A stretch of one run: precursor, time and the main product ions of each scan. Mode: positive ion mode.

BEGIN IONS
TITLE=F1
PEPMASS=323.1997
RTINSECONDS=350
119.076 26
136.999 42
163.068 17
177.173 19
211.067 29
213.042 22
237.141 16
267.134 35
268.131 18
269.124 18
305.253 25
307.270 28
321.204 52
323.204 100
END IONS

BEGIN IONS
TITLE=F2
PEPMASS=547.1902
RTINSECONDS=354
155.095 7
165.092 6
188.101 7
191.111 6
233.075 13
261.101 10
337.021 10
337.104 100
337.152 7
337.265 6
338.100 23
545.286 20
545.342 19
545.460 6
END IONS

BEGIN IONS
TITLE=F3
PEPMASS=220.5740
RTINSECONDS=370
105.033 47
105.069 5
160.992 19
163.078 100
180.007 15
END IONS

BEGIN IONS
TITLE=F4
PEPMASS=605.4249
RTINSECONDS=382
261.108 13
307.227 12
308.225 4
309.184 4
309.248 5
319.179 4
319.218 24
320.223 14
321.226 4
365.080 6
365.137 48
366.129 10
602.352 4
605.422 100
END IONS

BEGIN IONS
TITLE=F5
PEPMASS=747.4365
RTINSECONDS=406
133.086 2
179.067 2
259.034 4
287.106 1
315.099 3
333.107 2
343.157 1
389.167 6
390.175 1
390.198 1
445.231 100
446.235 28
447.182 1
447.242 7
END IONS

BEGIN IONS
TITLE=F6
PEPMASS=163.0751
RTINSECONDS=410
105.030 38
163.072 100
END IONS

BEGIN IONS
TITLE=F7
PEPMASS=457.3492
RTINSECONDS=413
177.087 3
189.168 3
207.175 4
229.161 9
233.156 3
247.168 6
297.222 3
420.351 3
437.309 4
437.330 5
438.346 5
455.276 6
455.349 20
457.347 100
END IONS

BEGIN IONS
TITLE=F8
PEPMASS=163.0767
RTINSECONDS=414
105.034 62
122.092 12
163.073 100
END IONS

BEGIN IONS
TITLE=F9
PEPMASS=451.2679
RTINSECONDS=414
125.125 4
127.142 4
164.116 5
177.115 4
211.214 4
261.192 4
261.219 4
302.219 4
321.147 6
424.188 5
435.369 9
449.246 11
449.298 5
451.268 100
END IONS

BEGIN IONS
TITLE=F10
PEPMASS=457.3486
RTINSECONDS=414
107.054 3
130.100 3
173.136 3
207.169 8
221.155 3
225.077 4
233.145 3
236.172 3
263.129 4
421.342 3
437.288 3
455.273 5
455.355 18
457.347 100
END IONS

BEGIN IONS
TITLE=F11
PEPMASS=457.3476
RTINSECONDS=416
95.089 2
145.103 2
149.060 3
175.150 2
177.051 2
187.099 3
229.170 3
234.173 3
322.169 2
323.259 2
327.147 2
391.280 2
455.346 11
457.349 100
END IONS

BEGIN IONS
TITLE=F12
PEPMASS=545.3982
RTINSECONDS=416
161.134 2
163.064 2
199.101 2
207.098 2
233.077 7
266.113 2
266.245 2
267.138 2
327.207 2
337.040 2
337.105 23
338.094 4
543.336 4
545.402 100
END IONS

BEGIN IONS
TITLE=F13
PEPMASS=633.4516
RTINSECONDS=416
177.113 4
311.263 5
337.107 15
338.083 8
338.115 4
347.235 6
365.135 5
438.354 4
613.480 5
630.215 10
631.229 8
631.360 4
631.413 7
633.447 100
END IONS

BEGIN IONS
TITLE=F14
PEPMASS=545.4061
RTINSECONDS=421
179.101 4
189.111 5
227.139 4
233.075 6
276.145 3
337.047 5
337.106 55
337.185 3
338.118 5
525.355 3
525.387 5
542.449 3
543.348 6
545.406 100
END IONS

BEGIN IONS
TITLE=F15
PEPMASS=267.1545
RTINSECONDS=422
123.061 9
127.113 9
163.141 7
191.110 5
204.140 8
208.101 11
225.075 6
237.223 7
249.151 10
249.217 5
250.124 6
251.195 6
251.233 9
267.155 100
END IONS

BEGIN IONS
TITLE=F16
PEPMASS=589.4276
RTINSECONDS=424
87.051 3
101.065 4
145.105 3
152.111 3
250.185 3
261.113 8
295.186 3
323.255 3
337.103 5
337.276 3
430.300 3
537.355 3
587.479 3
589.426 100
END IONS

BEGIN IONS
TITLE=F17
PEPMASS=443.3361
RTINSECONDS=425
175.108 8
225.080 11
229.142 9
233.080 35
234.089 9
254.173 9
271.213 10
281.053 9
313.046 10
315.098 15
355.194 11
425.286 11
441.315 15
443.340 100
END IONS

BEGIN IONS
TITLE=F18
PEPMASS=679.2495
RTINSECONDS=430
176.168 1
223.087 2
337.026 2
337.105 53
338.107 14
365.023 2
365.136 100
366.143 25
367.106 2
367.147 4
676.404 2
676.489 2
677.395 3
677.489 4
END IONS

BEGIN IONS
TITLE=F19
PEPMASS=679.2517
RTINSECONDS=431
161.118 1
205.115 1
233.172 1
291.235 1
337.104 45
338.107 10
365.014 2
365.137 100
366.062 1
366.138 25
367.119 2
677.237 2
677.373 2
677.478 26
END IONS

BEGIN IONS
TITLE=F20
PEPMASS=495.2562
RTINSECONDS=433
115.078 14
133.086 23
166.142 13
237.072 11
265.080 13
283.190 12
337.111 14
383.113 12
439.208 23
447.346 13
475.350 36
492.337 18
493.324 69
495.262 100
END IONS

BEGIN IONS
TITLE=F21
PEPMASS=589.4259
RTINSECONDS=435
199.094 2
223.085 2
261.106 4
275.135 2
279.232 3
281.193 2
326.203 2
365.139 2
411.327 3
411.373 7
412.359 3
429.384 3
587.470 2
589.426 100
END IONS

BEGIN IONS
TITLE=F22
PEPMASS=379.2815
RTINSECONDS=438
121.104 48
147.085 85
179.110 58
195.138 46
205.144 60
300.276 49
322.210 47
337.111 68
360.286 67
361.341 51
364.218 52
364.289 60
377.230 54
377.285 100
END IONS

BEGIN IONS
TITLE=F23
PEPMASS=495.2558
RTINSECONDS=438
189.170 36
213.071 29
283.188 31
293.223 33
365.183 48
385.154 100
393.190 52
429.351 28
441.181 57
441.211 85
479.313 47
493.242 29
493.311 96
493.332 70
END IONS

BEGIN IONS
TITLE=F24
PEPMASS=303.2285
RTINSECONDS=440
89.021 100
95.085 30
145.089 94
192.147 95
201.159 55
301.225 83
END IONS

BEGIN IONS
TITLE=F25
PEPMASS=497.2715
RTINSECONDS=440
93.069 14
95.065 14
109.087 17
121.107 16
139.112 14
227.119 20
245.135 14
261.109 54
365.191 19
377.339 14
441.231 14
495.243 93
495.317 20
497.270 100
END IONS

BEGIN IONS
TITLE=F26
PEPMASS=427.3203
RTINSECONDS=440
127.077 16
151.145 14
155.079 18
175.110 28
177.154 13
189.017 16
196.151 20
231.166 18
285.167 13
339.229 33
352.000 15
381.309 24
409.308 18
427.315 100
END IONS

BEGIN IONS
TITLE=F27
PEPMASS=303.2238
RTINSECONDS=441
80.894 66
89.017 100
145.057 70
145.079 54
145.091 70
146.087 68
247.006 87
248.079 57
263.091 71
301.195 86
END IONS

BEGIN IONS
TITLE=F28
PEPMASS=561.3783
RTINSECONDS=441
117.089 38
175.130 28
207.142 51
210.119 25
249.151 49
251.123 28
261.112 28
267.153 73
268.164 29
325.203 57
335.213 29
501.354 23
559.364 51
561.371 100
END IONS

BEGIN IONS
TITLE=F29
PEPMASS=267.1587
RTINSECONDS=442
109.104 47
135.089 52
249.129 37
249.152 49
265.252 100
END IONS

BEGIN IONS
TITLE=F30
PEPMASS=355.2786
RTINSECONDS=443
99.061 15
113.056 18
165.123 16
207.133 10
263.240 12
265.237 10
265.258 15
331.301 30
332.296 22
339.291 19
349.312 30
353.186 12
353.270 35
355.282 100
END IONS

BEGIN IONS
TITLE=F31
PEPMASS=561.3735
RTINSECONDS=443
175.136 17
207.105 17
207.130 36
249.139 28
251.130 21
261.106 30
263.247 19
267.156 57
335.215 27
501.348 22
541.411 17
558.325 21
559.342 18
561.382 100
END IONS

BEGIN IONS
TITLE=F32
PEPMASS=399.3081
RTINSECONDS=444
113.088 10
125.070 9
125.084 9
149.130 10
175.117 12
212.164 11
213.079 12
253.175 9
272.179 10
381.322 10
383.338 10
397.277 16
397.319 9
399.310 100
END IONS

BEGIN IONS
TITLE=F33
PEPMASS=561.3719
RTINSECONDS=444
99.070 18
129.053 18
207.138 66
208.138 21
249.144 29
251.129 22
267.101 29
267.161 26
325.190 31
335.201 18
335.224 24
558.348 28
559.372 60
561.376 100
END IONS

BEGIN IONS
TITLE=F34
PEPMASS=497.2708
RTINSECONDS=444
125.095 15
139.107 18
183.167 21
213.031 14
215.081 15
245.138 25
261.103 23
277.210 26
293.198 14
335.105 14
494.326 14
495.268 17
495.339 25
497.265 100
END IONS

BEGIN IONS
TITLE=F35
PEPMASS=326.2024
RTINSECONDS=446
97.971 9
109.104 13
115.075 14
125.090 4
163.141 11
177.153 12
211.214 12
270.146 14
275.274 13
283.269 9
307.271 13
309.266 12
324.179 13
326.205 100
END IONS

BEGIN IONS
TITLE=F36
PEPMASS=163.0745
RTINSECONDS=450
105.036 40
163.077 100
END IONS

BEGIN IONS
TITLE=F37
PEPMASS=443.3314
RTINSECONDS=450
109.101 13
135.106 16
188.155 15
219.201 12
233.082 46
260.044 23
295.215 13
301.212 17
423.379 14
425.316 15
441.295 29
441.331 22
441.371 39
443.337 100
END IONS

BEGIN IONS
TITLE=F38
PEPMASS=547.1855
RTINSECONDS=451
87.044 6
115.078 7
173.109 6
233.076 16
289.161 6
312.162 6
337.038 7
337.099 100
337.207 9
338.107 12
339.121 9
481.315 7
510.421 6
545.357 18
END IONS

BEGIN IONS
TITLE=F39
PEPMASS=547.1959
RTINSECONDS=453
83.050 7
194.068 7
229.128 7
233.060 9
233.085 18
261.112 10
265.141 9
292.191 7
337.108 100
338.120 22
396.211 7
446.278 7
545.316 13
545.389 11
END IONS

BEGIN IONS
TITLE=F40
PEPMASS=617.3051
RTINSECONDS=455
192.112 6
259.035 9
269.137 18
315.094 22
317.171 9
331.096 10
333.102 5
337.100 9
351.115 7
389.158 8
543.238 5
561.241 7
615.409 8
617.307 100
END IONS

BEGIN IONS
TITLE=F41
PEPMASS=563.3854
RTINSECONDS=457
165.090 32
207.109 23
207.136 100
208.143 33
249.141 24
251.092 25
251.126 38
266.152 20
267.140 31
267.156 42
298.146 29
337.101 25
561.367 36
561.401 19
END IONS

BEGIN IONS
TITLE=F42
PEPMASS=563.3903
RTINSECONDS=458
165.086 29
207.134 91
239.193 19
249.143 40
251.127 54
266.146 29
267.156 72
298.139 88
299.127 19
325.184 20
337.098 17
561.379 39
561.446 22
563.389 100
END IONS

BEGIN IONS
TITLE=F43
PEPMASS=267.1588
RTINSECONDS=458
147.094 7
179.102 9
181.113 8
209.089 5
212.994 8
233.050 5
249.138 6
265.136 6
265.252 5
267.155 100
END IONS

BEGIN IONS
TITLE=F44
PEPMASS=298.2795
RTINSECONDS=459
111.117 16
135.124 16
209.069 24
221.193 15
232.291 22
239.226 26
239.245 25
247.238 17
257.211 31
257.246 100
258.227 25
259.255 20
265.250 32
296.285 16
END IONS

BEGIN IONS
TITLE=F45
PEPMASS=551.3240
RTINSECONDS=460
101.060 17
133.083 24
153.056 21
169.068 19
211.093 20
212.150 18
265.120 22
265.162 26
338.116 21
339.111 22
449.258 28
549.368 84
549.474 20
551.332 100
END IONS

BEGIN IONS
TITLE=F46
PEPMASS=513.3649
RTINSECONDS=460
83.064 26
213.116 36
231.123 51
269.251 25
274.219 30
309.150 26
339.283 33
340.292 42
347.217 37
495.361 100
496.348 27
510.379 41
511.334 68
511.381 29
END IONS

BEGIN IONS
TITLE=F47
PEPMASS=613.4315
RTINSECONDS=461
175.148 4
261.104 3
273.177 3
295.110 3
317.171 3
319.252 3
405.267 3
427.324 3
427.359 4
473.133 3
526.390 3
610.489 3
611.419 4
613.425 100
END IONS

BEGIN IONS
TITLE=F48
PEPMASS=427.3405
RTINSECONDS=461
161.127 15
175.141 18
185.119 15
191.177 18
211.118 14
213.155 19
283.197 17
283.268 16
313.288 16
315.248 16
372.196 16
409.330 17
410.343 14
427.342 100
END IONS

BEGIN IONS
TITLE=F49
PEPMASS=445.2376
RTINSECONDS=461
163.088 9
179.071 10
233.080 11
286.273 11
316.218 10
425.354 12
427.333 10
427.364 17
428.361 12
442.353 10
443.281 25
443.345 41
443.380 10
445.234 100
END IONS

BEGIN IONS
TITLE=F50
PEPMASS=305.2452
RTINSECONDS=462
89.008 24
121.067 47
145.088 100
146.015 12
201.160 35
258.171 28
302.747 21
303.025 24
END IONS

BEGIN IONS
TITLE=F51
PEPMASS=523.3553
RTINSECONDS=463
187.139 5
211.090 8
221.153 5
225.131 6
243.220 5
313.280 5
314.285 6
380.170 4
423.323 5
505.223 5
521.280 9
521.318 8
521.353 16
523.354 100
END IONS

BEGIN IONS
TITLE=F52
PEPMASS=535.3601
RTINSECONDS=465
81.072 16
214.178 15
225.046 20
227.053 17
262.117 16
264.122 20
273.196 22
312.260 17
325.201 16
472.340 19
532.352 41
533.267 15
533.380 100
535.354 48
END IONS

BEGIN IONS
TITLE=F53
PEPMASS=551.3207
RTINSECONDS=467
89.063 5
191.062 5
195.113 5
211.095 15
265.151 5
265.255 6
337.106 6
339.188 5
375.188 6
452.264 8
548.304 5
549.305 14
549.377 75
551.320 100
END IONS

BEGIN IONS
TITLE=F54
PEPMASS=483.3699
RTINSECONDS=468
125.099 16
171.099 32
185.084 20
189.109 41
207.054 15
225.189 15
227.084 16
272.916 15
308.284 21
357.294 19
443.325 15
465.360 23
481.365 68
483.372 100
END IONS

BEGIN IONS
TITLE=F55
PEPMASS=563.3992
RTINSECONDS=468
165.096 19
207.134 100
247.248 45
251.119 25
265.255 62
267.161 24
281.129 27
283.255 53
291.195 20
298.139 36
325.200 17
561.358 28
561.419 46
563.395 70
END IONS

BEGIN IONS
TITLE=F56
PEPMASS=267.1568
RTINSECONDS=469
95.085 2
246.834 4
248.217 7
248.244 8
249.147 7
250.158 8
251.185 6
265.131 3
265.208 2
265.248 6
267.154 100
END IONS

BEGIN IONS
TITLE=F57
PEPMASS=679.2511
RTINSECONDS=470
129.076 3
148.067 4
337.109 48
338.109 19
339.116 3
365.135 100
366.141 19
366.262 3
367.086 3
389.322 3
419.242 4
424.279 3
677.366 6
677.479 5
END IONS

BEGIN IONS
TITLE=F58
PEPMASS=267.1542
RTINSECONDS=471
209.108 5
224.214 7
247.875 2
248.232 4
251.192 2
265.134 7
265.230 5
265.255 16
267.153 100
END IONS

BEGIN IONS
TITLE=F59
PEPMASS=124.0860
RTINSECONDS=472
124.089 100
124.267 11
END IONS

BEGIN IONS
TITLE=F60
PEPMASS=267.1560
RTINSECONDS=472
266.842 6
267.085 3
267.155 100
267.191 4
267.219 3
267.251 7
END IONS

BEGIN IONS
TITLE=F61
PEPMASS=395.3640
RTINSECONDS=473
105.068 12
111.048 15
111.093 8
119.090 11
159.119 11
173.132 10
201.158 11
215.178 8
255.212 13
325.290 16
376.254 8
378.319 8
393.194 15
395.362 100
END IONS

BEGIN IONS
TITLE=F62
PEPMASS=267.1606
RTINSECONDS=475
107.090 11
109.102 10
135.083 12
148.892 6
172.887 3
195.100 6
202.160 9
207.152 10
247.250 8
265.251 10
267.163 100
END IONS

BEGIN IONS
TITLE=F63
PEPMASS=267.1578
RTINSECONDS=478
125.136 7
192.188 9
205.201 11
247.234 7
249.117 9
249.143 8
250.155 10
251.750 2
265.260 9
267.155 100
END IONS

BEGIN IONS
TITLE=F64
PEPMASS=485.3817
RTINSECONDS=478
169.114 10
170.103 10
185.128 11
233.080 9
251.190 10
261.115 18
329.215 13
348.294 11
400.243 11
419.323 9
441.383 11
482.399 21
483.351 23
485.384 100
END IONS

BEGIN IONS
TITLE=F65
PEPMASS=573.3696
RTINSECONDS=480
165.018 24
183.037 26
208.968 21
233.084 76
255.003 22
257.031 97
261.114 33
289.177 21
313.106 26
337.091 100
365.136 63
369.103 21
443.219 29
499.294 30
END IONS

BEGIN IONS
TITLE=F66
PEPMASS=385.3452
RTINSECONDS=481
161.111 36
166.167 38
174.129 34
175.150 43
231.180 37
247.247 39
251.136 35
259.245 36
365.300 35
367.333 89
369.281 38
383.272 43
383.328 66
383.369 100
END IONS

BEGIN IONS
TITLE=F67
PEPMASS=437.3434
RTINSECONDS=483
109.094 2
199.140 2
213.137 4
229.153 2
241.158 2
245.231 3
251.288 3
253.196 2
261.186 2
363.255 2
367.252 2
402.323 3
419.313 4
437.344 100
END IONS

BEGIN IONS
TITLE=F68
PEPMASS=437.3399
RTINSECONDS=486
135.124 4
157.123 5
159.112 4
161.100 4
163.095 4
185.138 4
187.149 4
195.112 4
215.118 5
231.137 5
396.348 4
419.328 4
421.334 5
437.342 100
END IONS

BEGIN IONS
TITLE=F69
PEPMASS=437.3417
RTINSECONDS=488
93.071 13
117.074 10
125.103 9
147.110 12
173.085 10
193.161 11
197.137 13
262.247 10
295.205 13
333.303 12
397.276 11
416.362 9
435.311 13
437.337 100
END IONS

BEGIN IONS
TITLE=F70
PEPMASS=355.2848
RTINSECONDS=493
125.122 8
135.136 2
222.050 7
234.229 11
258.174 4
261.229 6
318.180 9
331.299 14
353.076 3
353.232 6
355.285 100
END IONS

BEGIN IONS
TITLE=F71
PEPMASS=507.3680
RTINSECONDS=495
170.111 55
191.105 50
205.131 63
228.170 53
229.149 100
235.135 69
239.004 50
251.113 54
368.176 85
402.194 47
403.304 51
492.483 71
505.309 47
505.424 49
END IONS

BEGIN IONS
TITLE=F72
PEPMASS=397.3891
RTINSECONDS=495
93.072 43
95.085 74
109.099 54
113.103 63
140.110 56
149.070 53
175.137 59
177.165 43
199.075 46
247.247 49
261.259 57
262.241 58
271.238 46
395.377 100
END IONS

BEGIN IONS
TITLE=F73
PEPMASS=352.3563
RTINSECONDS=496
102.067 6
170.150 5
198.188 8
224.213 4
226.249 6
230.136 4
240.237 5
275.266 3
283.278 5
288.310 4
299.255 4
310.316 5
333.172 4
352.359 100
END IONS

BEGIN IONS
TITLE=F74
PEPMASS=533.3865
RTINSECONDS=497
161.062 59
195.098 100
229.139 58
233.159 58
245.193 61
277.142 50
277.218 45
340.277 43
367.134 43
423.222 46
494.297 59
494.329 46
531.357 84
531.407 53
END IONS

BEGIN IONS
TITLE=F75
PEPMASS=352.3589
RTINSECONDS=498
123.103 7
133.084 6
151.098 9
170.162 5
213.127 9
268.252 4
286.073 5
298.136 5
317.320 6
335.167 3
350.331 4
352.356 100
END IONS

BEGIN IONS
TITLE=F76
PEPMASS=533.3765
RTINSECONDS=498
97.062 5
109.097 5
195.080 5
252.129 6
275.165 5
307.004 4
339.286 5
343.270 4
395.230 4
401.492 4
531.298 4
531.368 6
531.398 8
533.381 100
END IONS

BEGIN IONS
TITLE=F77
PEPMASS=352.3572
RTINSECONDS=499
93.072 24
114.096 21
170.139 13
284.275 25
296.279 11
312.330 40
313.304 19
331.300 14
350.778 6
352.360 100
END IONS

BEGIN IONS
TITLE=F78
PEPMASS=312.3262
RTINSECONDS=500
86.107 9
89.071 11
148.999 9
149.059 3
195.126 6
213.202 3
251.173 9
252.116 8
275.265 13
276.200 4
293.273 2
310.172 6
312.327 100
END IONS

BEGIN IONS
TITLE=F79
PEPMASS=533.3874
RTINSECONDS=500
85.105 53
167.137 78
185.119 54
207.071 83
243.143 54
245.168 64
277.219 67
297.287 65
321.284 77
325.202 51
326.217 52
339.250 58
339.299 53
531.356 100
END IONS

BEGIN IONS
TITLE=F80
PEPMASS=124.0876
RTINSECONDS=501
105.958 100
END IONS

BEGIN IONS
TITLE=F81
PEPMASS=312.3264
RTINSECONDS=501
95.053 7
96.087 5
121.093 6
122.107 10
145.116 6
163.148 7
167.084 8
167.105 6
183.133 8
187.154 7
275.206 5
275.275 5
295.212 8
312.327 100
END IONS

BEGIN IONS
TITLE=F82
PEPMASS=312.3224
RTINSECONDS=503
149.065 21
152.120 10
165.089 11
217.166 14
250.221 7
310.124 9
312.323 100
END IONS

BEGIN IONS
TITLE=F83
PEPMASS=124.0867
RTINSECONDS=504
124.043 17
124.088 100
124.164 4
END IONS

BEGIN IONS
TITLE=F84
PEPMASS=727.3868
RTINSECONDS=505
93.071 7
100.075 5
211.129 5
337.028 5
337.103 100
338.111 21
555.213 6
568.484 5
668.347 6
723.402 12
724.394 21
725.380 17
725.424 9
725.527 8
END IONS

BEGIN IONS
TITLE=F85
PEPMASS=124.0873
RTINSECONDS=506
123.078 8
123.089 8
124.042 12
124.087 100
END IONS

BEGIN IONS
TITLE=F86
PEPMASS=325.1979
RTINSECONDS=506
269.111 3
269.176 4
284.914 4
291.205 4
306.180 5
309.202 3
315.766 2
323.183 2
323.256 4
323.299 4
325.200 100
END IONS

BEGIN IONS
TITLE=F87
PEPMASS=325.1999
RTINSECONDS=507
127.149 6
205.081 8
282.287 9
307.197 14
322.390 4
323.264 6
323.300 15
325.202 100
END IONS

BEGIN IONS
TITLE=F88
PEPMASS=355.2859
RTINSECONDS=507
111.099 32
111.116 38
146.971 16
191.143 12
208.145 32
276.276 40
339.336 39
353.179 100
353.294 41
353.328 53
END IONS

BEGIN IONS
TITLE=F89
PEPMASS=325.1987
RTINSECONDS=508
266.236 5
267.214 2
267.251 5
283.277 5
295.331 5
307.325 3
323.300 5
325.195 100
END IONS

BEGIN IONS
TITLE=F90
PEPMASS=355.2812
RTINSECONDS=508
97.103 7
165.128 7
175.053 6
231.135 6
284.995 7
320.164 8
325.240 9
353.270 6
353.355 7
355.281 100
END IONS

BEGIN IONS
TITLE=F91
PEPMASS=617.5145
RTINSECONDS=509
159.114 8
170.122 7
189.162 9
190.031 6
221.112 7
279.215 7
279.247 9
311.277 6
319.222 7
363.222 6
431.373 10
615.437 29
615.529 8
617.515 100
END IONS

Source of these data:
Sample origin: Homo sapiens
Mass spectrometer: maXis
Preparation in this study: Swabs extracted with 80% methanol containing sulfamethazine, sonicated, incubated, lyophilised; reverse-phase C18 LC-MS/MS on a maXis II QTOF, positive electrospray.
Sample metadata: material: skin swab; method: reverse phase C18, positive ESI, maXis II; clinical group: deceased; treatment: decomposition of donor body outdoors; extract: 80% methanol
Study: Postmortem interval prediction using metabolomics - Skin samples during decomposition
